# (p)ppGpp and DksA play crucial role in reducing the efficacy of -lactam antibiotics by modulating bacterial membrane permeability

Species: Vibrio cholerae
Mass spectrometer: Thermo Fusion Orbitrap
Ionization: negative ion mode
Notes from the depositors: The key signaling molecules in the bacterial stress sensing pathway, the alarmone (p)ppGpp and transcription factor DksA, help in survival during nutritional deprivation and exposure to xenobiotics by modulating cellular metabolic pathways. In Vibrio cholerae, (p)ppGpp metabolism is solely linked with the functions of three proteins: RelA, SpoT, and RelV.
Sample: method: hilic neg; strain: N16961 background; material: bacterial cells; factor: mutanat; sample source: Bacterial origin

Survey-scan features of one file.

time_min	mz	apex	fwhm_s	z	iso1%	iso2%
12.63	127.0011	3.8e4	46	-	-	-
12.63	120.9276	4.5e3	74	-	-	-
12.66	227.9829	5.0e3	37	-	-	-
12.66	177.0920	4.8e3	110	-	-	-
12.69	147.0297	4.7e3	14	-	-	-
12.69	402.7556	4.4e3	23	-	-	-
12.72	354.8201	4.8e3	144	-	-	-
12.72	221.0668	4.6e3	11	-	-	-
12.72	476.8626	4.5e3	138	-	-	-
12.75	115.0399	4.1e4	505	-	-	-
12.78	640.7203	4.6e3	74	-	-	-
12.81	446.7634	4.4e3	48	-	-	-
12.84	622.7504	4.7e3	33	-	-	-
12.90	98.9667	4.9e4	21	-	-	-
12.90	143.9784	4.8e3	41	-	-	-
12.90	530.7926	4.5e3	103	-	-	-
12.93	101.0242	4.1e4	33	-	-	-
12.93	121.0390	6.2e3	222	-	-	-
12.96	173.1182	6.8e3	37	-	-	-
12.99	248.8688	6.5e3	53	-	-	-
12.99	396.8578	5.1e3	145	-	-	-
12.99	102.9566	4.5e3	73	-	-	-
13.02	299.0026	7.8e3	276	-	-	-
13.08	101.0242	4.6e4	30	-	-	-
13.08	131.0712	1.2e4	220	-	-	-
13.08	123.0279	5.5e3	119	-	-	-
13.11	98.9667	4.9e4	12	-	-	-
13.11	588.8346	8.9e3	233	-	-	-
13.11	550.7956	4.9e3	64	-	-	-
13.11	348.7863	4.5e3	82	-	-	-
13.11	296.9189	4.4e3	12	-	-	-
13.13	662.7672	6.1e3	55	-	-	-
13.13	352.9193	4.6e3	249	-	-	-
13.16	426.8006	5.5e3	62	-	-	-
13.19	121.0405	4.5e3	23	-	-	-
13.19	157.0515	4.5e3	41	-	-	-
13.22	99.0086	8.8e3	169	-	-	-
13.22	158.0902	4.9e3	108	-	-	-
13.25	174.9924	3.6e4	289	-	-	-
13.25	392.7971	5.2e3	67	-	-	-
